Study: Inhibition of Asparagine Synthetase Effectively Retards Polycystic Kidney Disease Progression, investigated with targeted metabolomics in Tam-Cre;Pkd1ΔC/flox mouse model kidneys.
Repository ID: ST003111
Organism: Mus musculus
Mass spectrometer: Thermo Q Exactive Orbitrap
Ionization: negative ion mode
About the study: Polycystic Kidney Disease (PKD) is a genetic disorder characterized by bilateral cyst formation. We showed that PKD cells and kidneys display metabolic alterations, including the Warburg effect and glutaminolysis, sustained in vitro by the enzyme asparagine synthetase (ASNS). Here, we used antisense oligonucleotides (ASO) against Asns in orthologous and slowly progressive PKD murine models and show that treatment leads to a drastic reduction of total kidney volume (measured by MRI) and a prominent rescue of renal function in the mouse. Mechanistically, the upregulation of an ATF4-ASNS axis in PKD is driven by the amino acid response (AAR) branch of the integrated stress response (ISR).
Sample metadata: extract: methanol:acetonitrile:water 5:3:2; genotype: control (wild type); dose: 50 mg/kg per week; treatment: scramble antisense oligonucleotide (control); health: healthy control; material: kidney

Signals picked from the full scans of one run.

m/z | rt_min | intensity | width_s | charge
116.929 | 2.20 | 9.1e6 | 4 | -
480.310 | 2.20 | 1.6e6 | 4 | 1
195.139 | 2.20 | 1.4e6 | 1 | 1
117.929 | 2.21 | 1.4e6 | 2 | -
428.874 | 2.21 | 7.8e5 | 1 | -
365.218 | 2.21 | 2.0e7 | 11 | 1
351.203 | 2.21 | 1.5e7 | 10 | 1
305.197 | 2.21 | 1.2e7 | 12 | 1
134.895 | 2.21 | 3.4e6 | 3 | -
519.391 | 2.21 | 3.4e6 | 9 | 1
365.164 | 2.21 | 2.8e6 | 14 | -
425.185 | 2.21 | 2.5e6 | 17 | -
145.963 | 2.21 | 2.4e6 | 3 | -
411.170 | 2.21 | 1.5e6 | 10 | 1
136.892 | 2.21 | 1.2e6 | 3 | -
375.294 | 2.22 | 3.5e7 | 19 | 1
817.502 | 2.22 | 2.6e7 | 2 | 1
533.406 | 2.22 | 4.6e6 | 33 | 1
391.315 | 2.22 | 2.2e6 | 34 | -
90.834 | 2.22 | 1.3e6 | 1 | -
449.294 | 2.22 | 1.0e6 | 9 | 1
306.197 | 2.22 | 7.9e5 | 10 | 1
867.518 | 2.22 | 9.3e6 | 2 | 1
257.176 | 2.22 | 3.1e6 | 1 | 1
171.139 | 2.22 | 1.8e6 | 1 | -
767.487 | 2.22 | 1.7e6 | 2 | 1
114.934 | 2.23 | 1.7e6 | 1 | -
332.244 | 2.23 | 1.3e6 | 1 | 1
313.079 | 2.23 | 3.1e6 | 1 | -
346.260 | 2.23 | 2.5e6 | 1 | 1
233.155 | 2.24 | 1.8e6 | 1 | 1
134.895 | 2.24 | 1.7e6 | 2 | -
793.502 | 2.24 | 1.6e7 | 2 | 1
843.518 | 2.24 | 7.6e6 | 2 | 1
88.167 | 2.24 | 7.7e5 | 2 | -
389.309 | 2.24 | 8.1e7 | 56 | 1
810.529 | 2.24 | 3.2e6 | 6 | 1
467.287 | 2.24 | 2.9e6 | 28 | 1
453.271 | 2.24 | 1.5e6 | 23 | -
764.524 | 2.24 | 1.3e6 | 25 | 1
377.290 | 2.24 | 1.1e6 | 17 | -
377.299 | 2.24 | 7.7e5 | 18 | -
171.139 | 2.25 | 1.7e7 | 2 | 1
501.435 | 2.25 | 4.9e6 | 1 | 1
477.344 | 2.25 | 2.1e6 | 1 | 1
158.939 | 2.25 | 1.8e6 | 2 | -
118.927 | 2.25 | 1.4e6 | 2 | -
132.868 | 2.25 | 9.3e5 | 3 | -
313.238 | 2.25 | 8.3e5 | 2 | 1
869.534 | 2.25 | 4.5e6 | 2 | 1
114.934 | 2.25 | 2.4e6 | 2 | -
145.963 | 2.26 | 2.4e6 | 2 | -
524.278 | 2.26 | 4.3e6 | 2 | 1
743.487 | 2.26 | 2.8e6 | 2 | 1
114.934 | 2.27 | 3.1e6 | 1 | -
116.929 | 2.28 | 6.1e7 | 2 | -
85.501 | 2.28 | 8.2e5 | 1 | -
271.228 | 2.28 | 1.3e6 | 3 | -
112.986 | 2.28 | 1.1e6 | 2 | -
769.502 | 2.29 | 2.9e7 | 2 | 1
117.929 | 2.29 | 8.1e6 | 4 | -
819.518 | 2.29 | 3.9e7 | 2 | 1
91.058 | 2.29 | 1.9e6 | 2 | -
91.170 | 2.29 | 9.9e5 | 2 | -
269.212 | 2.29 | 9.4e5 | 2 | 1
116.929 | 2.30 | 7.5e7 | 4 | -
886.608 | 2.30 | 1.7e6 | 1 | 1
860.593 | 2.30 | 1.0e6 | 1 | 1
221.155 | 2.30 | 7.7e5 | 1 | -
118.927 | 2.31 | 2.5e6 | 4 | -
846.537 | 2.31 | 1.4e6 | 3 | 1
132.868 | 2.31 | 8.5e5 | 44 | -
116.929 | 2.31 | 8.3e7 | 3 | -
117.929 | 2.31 | 9.7e6 | 4 | -
116.929 | 2.32 | 7.7e7 | 1 | -
881.519 | 2.32 | 1.5e7 | 2 | 1
845.534 | 2.32 | 2.7e6 | 4 | -
907.534 | 2.32 | 8.3e5 | 2 | 1
185.155 | 2.33 | 1.6e6 | 2 | 1
871.550 | 2.33 | 9.4e5 | 2 | 1
795.518 | 2.34 | 6.5e6 | 3 | 1
233.155 | 2.34 | 3.6e6 | 1 | 1
145.963 | 2.34 | 2.5e6 | 11 | -
235.170 | 2.34 | 1.7e6 | 1 | 1
297.244 | 2.34 | 1.4e6 | 2 | 1
273.186 | 2.36 | 2.2e6 | 1 | 1
500.278 | 2.36 | 1.9e6 | 3 | 1
165.041 | 2.36 | 1.6e6 | 1 | -
341.174 | 2.36 | 3.5e6 | 15 | -
366.222 | 2.36 | 1.5e6 | 5 | -
223.170 | 2.36 | 1.4e6 | 1 | 1
524.278 | 2.38 | 2.4e6 | 4 | -
857.518 | 2.39 | 1.4e7 | 3 | 1
888.624 | 2.39 | 1.4e6 | 2 | 1
116.929 | 2.39 | 7.9e7 | 1 | 1
117.929 | 2.40 | 1.0e7 | 3 | -
114.934 | 2.40 | 4.7e6 | 7 | -
237.186 | 2.40 | 1.4e6 | 1 | 1
116.929 | 2.40 | 8.5e7 | 1 | 1
205.160 | 2.40 | 1.9e7 | 1 | 1
250.145 | 2.41 | 9.3e6 | 1 | 1
821.534 | 2.41 | 8.8e6 | 2 | 1
883.534 | 2.41 | 6.9e6 | 2 | 1
343.171 | 2.41 | 1.5e6 | 14 | -
366.222 | 2.41 | 1.2e6 | 2 | -
116.929 | 2.43 | 8.6e7 | 4 | -
771.518 | 2.43 | 2.6e7 | 2 | 1
199.170 | 2.43 | 1.0e7 | 1 | 1
118.927 | 2.43 | 2.7e6 | 3 | -
745.503 | 2.43 | 2.3e6 | 4 | -
366.222 | 2.43 | 9.2e5 | 1 | -
429.213 | 2.43 | 9.2e5 | 2 | -
199.170 | 2.43 | 1.2e7 | 2 | 1
117.929 | 2.43 | 9.7e6 | 3 | -
529.466 | 2.43 | 5.1e6 | 2 | 1
505.375 | 2.43 | 1.4e6 | 2 | 1
299.259 | 2.44 | 1.1e6 | 2 | 1
297.244 | 2.45 | 1.2e6 | 2 | 1
366.222 | 2.46 | 8.7e5 | 6 | -
117.929 | 2.48 | 9.0e6 | 1 | -
134.895 | 2.48 | 2.5e6 | 2 | -
797.534 | 2.48 | 1.8e6 | 2 | 1
225.186 | 2.48 | 2.6e6 | 2 | 1
555.481 | 2.49 | 9.6e5 | 2 | 1
271.228 | 2.49 | 8.3e5 | 2 | 1
213.186 | 2.51 | 1.6e6 | 1 | 1
134.895 | 2.51 | 3.4e6 | 3 | -
762.508 | 2.51 | 1.9e6 | 4 | 1
823.550 | 2.51 | 1.1e6 | 2 | 1
301.217 | 2.52 | 3.9e6 | 1 | 1
145.963 | 2.53 | 2.2e6 | 3 | -
251.202 | 2.53 | 1.9e6 | 1 | 1
833.519 | 2.54 | 2.8e6 | 3 | 1
793.503 | 2.54 | 1.9e6 | 2 | 1
769.502 | 2.54 | 9.0e5 | 4 | -
500.278 | 2.54 | 1.3e6 | 4 | -
867.539 | 2.54 | 8.1e5 | 3 | 1
118.927 | 2.55 | 2.5e6 | 6 | -
213.186 | 2.55 | 1.7e6 | 2 | 1
543.482 | 2.55 | 8.4e5 | 1 | 1
116.929 | 2.56 | 8.5e7 | 3 | -
114.934 | 2.56 | 4.3e6 | 7 | -
277.217 | 2.58 | 3.4e6 | 2 | 1
145.963 | 2.58 | 2.1e6 | 3 | -
117.929 | 2.58 | 1.2e7 | 8 | -
134.895 | 2.58 | 4.3e6 | 3 | -
112.986 | 2.58 | 1.6e6 | 20 | -
327.233 | 2.59 | 4.7e7 | 2 | 1
657.529 | 2.59 | 4.9e6 | 2 | 1
655.473 | 2.59 | 1.1e6 | 1 | 1
116.929 | 2.60 | 9.4e7 | 4 | -
363.210 | 2.60 | 2.0e6 | 2 | 1
859.534 | 2.60 | 1.1e6 | 8 | 1
239.202 | 2.60 | 1.6e6 | 1 | 1
909.550 | 2.62 | 1.4e7 | 3 | 1
116.929 | 2.63 | 8.1e7 | 2 | 1
769.503 | 2.63 | 2.1e6 | 3 | 1
114.934 | 2.63 | 4.8e6 | 8 | -
134.895 | 2.63 | 3.3e6 | 1 | -
116.929 | 2.64 | 9.6e7 | 4 | -
773.534 | 2.65 | 3.1e6 | 4 | -
145.963 | 2.66 | 2.1e6 | 2 | -
843.539 | 2.66 | 2.0e6 | 3 | 1
134.895 | 2.68 | 3.9e6 | 4 | -
429.213 | 2.68 | 7.7e5 | 1 | 1
116.929 | 2.69 | 9.0e7 | 2 | -
303.233 | 2.69 | 4.8e7 | 2 | 1
227.202 | 2.69 | 2.0e7 | 2 | 1
633.528 | 2.69 | 5.6e6 | 2 | 1
557.497 | 2.69 | 3.8e6 | 2 | 1
607.473 | 2.69 | 9.4e5 | 1 | 1
339.210 | 2.69 | 1.4e6 | 1 | 1
98.507 | 2.69 | 7.6e5 | 1 | -
329.249 | 2.71 | 2.5e6 | 2 | 1
339.200 | 2.71 | 8.3e5 | 44 | -
885.549 | 2.72 | 6.8e7 | 3 | 1
98.395 | 2.72 | 3.4e6 | 3 | -
98.507 | 2.72 | 1.8e6 | 2 | -
311.169 | 2.72 | 1.7e6 | 22 | -
325.184 | 2.72 | 1.5e6 | 24 | 1
774.537 | 2.72 | 1.3e6 | 3 | -
116.929 | 2.73 | 1.0e8 | 3 | 1
117.929 | 2.73 | 1.2e7 | 3 | 1
114.934 | 2.73 | 5.6e6 | 6 | -
112.986 | 2.73 | 1.3e6 | 2 | -
145.963 | 2.73 | 2.2e6 | 5 | -
719.487 | 2.74 | 8.5e5 | 4 | 1
117.929 | 2.74 | 1.1e7 | 4 | -
253.217 | 2.75 | 2.2e7 | 2 | 1
583.513 | 2.75 | 5.5e6 | 2 | 1
116.929 | 2.78 | 8.5e7 | 3 | -
609.528 | 2.78 | 7.1e6 | 2 | 1
134.895 | 2.78 | 3.7e6 | 5 | -
145.963 | 2.78 | 2.0e6 | 3 | -
112.986 | 2.78 | 1.3e6 | 4 | -
136.892 | 2.78 | 1.2e6 | 5 | -
279.233 | 2.78 | 3.7e7 | 2 | 1
329.249 | 2.78 | 1.7e6 | 2 | 1
241.217 | 2.79 | 2.4e6 | 1 | -
116.929 | 2.80 | 7.7e7 | 2 | -
